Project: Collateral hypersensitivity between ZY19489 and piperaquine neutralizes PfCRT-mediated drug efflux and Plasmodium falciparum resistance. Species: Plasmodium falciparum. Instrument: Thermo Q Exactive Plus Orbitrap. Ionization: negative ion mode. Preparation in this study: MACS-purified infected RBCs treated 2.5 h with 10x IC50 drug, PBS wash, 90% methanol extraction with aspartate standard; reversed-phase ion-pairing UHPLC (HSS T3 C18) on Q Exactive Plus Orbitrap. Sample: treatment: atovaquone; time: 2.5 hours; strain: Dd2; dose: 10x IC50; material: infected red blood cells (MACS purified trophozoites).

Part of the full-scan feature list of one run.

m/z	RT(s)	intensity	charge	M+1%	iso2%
87.045	2	5.3e6	-	-	-
87.045	3	5.4e6	-	-	-
87.045	5	5.3e6	-	-	-
87.045	7	5.3e6	-	-	-
87.045	9	5.3e6	-	-	-
141.092	14	8.8e5	-	-	-
87.045	16	5.8e6	-	-	-
141.017	18	1.1e6	-	-	-
87.045	19	5.1e6	-	-	-
87.045	23	5.5e6	-	-	-
87.045	25	4.8e6	-	-	-
87.045	26	5.2e6	-	-	-
87.045	28	5.4e6	-	-	-
87.045	32	5.1e6	-	-	-
87.045	37	5.0e6	-	-	-
87.045	44	4.8e6	-	-	-
201.025	49	1.1e6	1	6	15
141.017	53	1.8e7	-	-	-
87.045	54	3.6e6	-	-	-
141.017	60	3.0e7	-	-	-
87.045	63	4.3e6	-	-	-
87.045	65	5.2e6	-	-	-
87.045	66	4.7e6	-	-	-
87.045	67	5.5e6	-	-	-
141.017	69	4.6e7	1	5	1
305.023	70	9.2e6	1	9	-
223.020	70	9.2e6	1	6	1
387.026	70	6.3e6	1	11	2
469.029	70	3.5e6	1	12	2
551.032	70	2.4e6	1	14	3
403.000	70	2.0e6	1	11	6
156.991	70	1.6e6	1	5	7
485.003	70	1.6e6	1	12	6
567.006	70	1.4e6	1	15	6
633.036	70	1.3e6	1	18	4
649.010	70	9.8e5	1	18	-
715.039	70	9.4e5	1	19	5
731.013	70	7.5e5	1	19	7
320.997	70	1.9e6	1	8	8
141.017	71	4.2e7	1	0	1
121.029	72	7.9e5	-	-	-
141.017	75	1.6e7	-	-	-
227.065	76	7.3e5	1	9	-
87.045	76	4.6e6	-	-	-
131.046	76	9.7e5	1	5	-
237.091	77	2.3e7	-	-	-
145.062	77	3.9e6	1	5	1
319.095	78	1.4e6	1	10	5
325.125	78	7.7e5	1	12	-
497.172	79	1.2e6	1	16	7
87.045	79	4.7e6	-	-	-
181.072	80	4.8e6	1	7	1
179.056	80	4.1e6	1	6	1
239.077	80	1.8e6	1	10	2
417.155	82	7.6e6	1	16	5
419.171	82	7.2e6	1	15	4
237.091	83	4.9e7	1	8	4
161.045	83	1.2e6	1	7	-
475.190	83	6.6e6	1	15	8
140.012	86	2.3e6	-	-	-
420.158	86	9.5e5	1	11	4
168.043	88	1.3e6	1	4	-
242.080	88	4.9e6	1	8	1
140.012	89	3.7e6	-	-	-
87.045	90	4.9e6	-	-	-
141.017	91	2.1e6	-	-	-
141.017	95	2.1e6	-	-	-
116.072	98	8.0e5	-	-	-
141.017	98	2.0e6	-	-	-
116.072	101	3.1e6	1	6	-
87.045	103	4.0e6	-	-	-
87.045	105	4.4e6	-	-	-
141.017	105	1.8e6	-	-	-
87.045	109	4.2e6	-	-	-
141.017	117	1.3e6	-	-	-
87.045	119	4.5e6	-	-	-
87.045	122	4.3e6	-	-	-
148.044	124	1.7e6	1	5	4
87.045	128	3.4e6	-	-	-
87.045	135	4.3e6	-	-	-
87.045	139	4.5e6	-	-	-
87.045	144	4.4e6	-	-	-
87.045	148	4.5e6	-	-	-
130.087	151	1.1e6	-	-	-
130.087	153	3.6e6	-	-	-
87.045	156	4.6e6	-	-	-
130.087	156	4.4e6	1	9	1
87.045	157	4.2e6	-	-	-
87.045	161	3.8e6	-	-	-
130.087	167	4.8e6	1	8	1
87.045	167	4.2e6	-	-	-
87.045	169	4.1e6	-	-	-
180.067	176	2.9e6	1	9	1
87.045	180	3.9e6	-	-	-
135.031	183	1.8e6	-	-	-
135.031	186	3.3e6	1	6	1
87.045	192	4.4e6	-	-	-
87.045	206	4.0e6	-	-	-
146.046	208	1.6e6	-	-	-
87.045	209	3.6e6	-	-	-
87.045	211	3.2e6	-	-	-
146.046	216	4.1e7	1	0	1
315.081	216	9.4e5	1	11	1
147.049	217	2.3e6	1	16	-
128.035	217	7.6e5	1	7	-
87.045	223	3.3e6	-	-	-
87.045	226	3.2e6	-	-	-
87.045	229	3.3e6	-	-	-
87.045	234	4.1e6	-	-	-
87.045	238	3.4e6	-	-	-
87.045	239	3.6e6	-	-	-
229.083	240	9.7e5	-	-	-
132.030	245	3.4e6	-	-	-
87.045	247	4.0e6	-	-	-
132.030	248	5.8e6	1	5	1
137.041	248	7.3e5	-	-	-
87.045	255	3.9e6	-	-	-
87.045	256	3.2e6	-	-	-
87.045	259	3.5e6	-	-	-
87.045	261	3.7e6	-	-	-
87.045	263	4.0e6	-	-	-
87.045	264	3.4e6	-	-	-
87.045	273	3.1e6	-	-	-
87.045	275	4.2e6	-	-	-
87.045	279	3.7e6	-	-	-
87.045	283	3.7e6	-	-	-
141.017	285	8.8e5	-	-	-
87.045	287	3.5e6	-	-	-
87.045	288	3.8e6	-	-	-
87.045	290	3.8e6	-	-	-
87.045	295	3.6e6	-	-	-
159.103	302	1.2e6	-	-	-
195.051	331	1.5e6	1	7	1
425.081	332	1.1e6	1	13	8
157.087	357	8.3e5	-	-	-
87.045	370	3.2e6	-	-	-
87.045	372	3.1e6	-	-	-
87.045	374	3.3e6	-	-	-
164.072	382	2.3e6	-	-	-
164.072	385	3.4e6	1	10	-
141.017	396	1.1e6	-	-	-
87.045	398	2.8e6	-	-	-
87.045	408	2.3e6	-	-	-
141.017	409	1.3e6	-	-	-
141.017	415	1.5e6	-	-	-
141.017	420	1.4e6	-	-	-
445.053	424	2.4e6	1	13	2
141.017	425	1.5e6	1	5	-
96.970	428	7.3e5	-	-	-
96.970	430	5.8e6	-	-	-
96.970	431	7.5e6	-	-	-
96.970	433	3.0e7	-	-	-
196.895	433	1.0e6	-	-	-
96.970	434	3.3e7	-	-	-
116.929	434	7.8e5	-	-	-
96.970	435	4.3e7	-	-	-
140.977	435	7.7e5	-	-	-
96.970	436	5.7e7	-	-	-
292.923	439	4.0e7	1	0	2
176.936	439	1.9e7	1	0	2
390.901	439	1.1e7	1	1	3
488.877	439	3.9e6	1	1	3
586.854	439	1.9e6	1	1	5
194.946	440	7.4e7	1	0	2
96.970	440	7.6e7	1	0	1
140.977	440	9.9e5	-	-	-
116.929	441	7.8e5	-	-	-
96.970	441	7.2e7	1	0	-
87.045	441	2.2e6	-	-	-
96.970	443	6.1e7	-	-	-
96.970	444	3.4e7	-	-	-
172.098	445	1.2e6	1	9	-
196.895	446	8.8e5	-	-	-
357.000	449	8.1e5	1	6	3
259.022	450	3.2e6	1	6	-
87.045	450	2.6e6	-	-	-
89.024	452	1.6e6	1	3	-
141.017	452	1.5e6	1	5	-
87.045	454	2.4e6	-	-	-
153.016	454	1.0e6	-	-	-
96.970	456	3.6e6	-	-	-
87.045	457	1.9e6	-	-	-
134.895	457	1.4e6	-	-	-
132.946	458	1.5e6	-	-	-
289.033	461	1.6e6	1	8	2
146.046	461	1.3e6	1	5	-
87.045	462	1.6e6	-	-	-
200.098	466	2.8e6	1	9	67
256.161	468	1.7e6	1	13	66
89.024	470	2.3e7	1	0	-
87.045	470	1.6e6	-	-	-
89.024	470	3.0e7	1	0	1
89.024	471	4.7e7	1	0	1
157.025	471	3.3e6	1	6	-
195.811	471	1.7e6	1	3	-
197.808	471	2.2e6	1	2	46
135.027	471	2.1e6	1	4	107
90.028	471	1.5e6	-	-	-
89.024	472	4.1e7	1	0	1
137.023	472	4.2e6	1	3	-
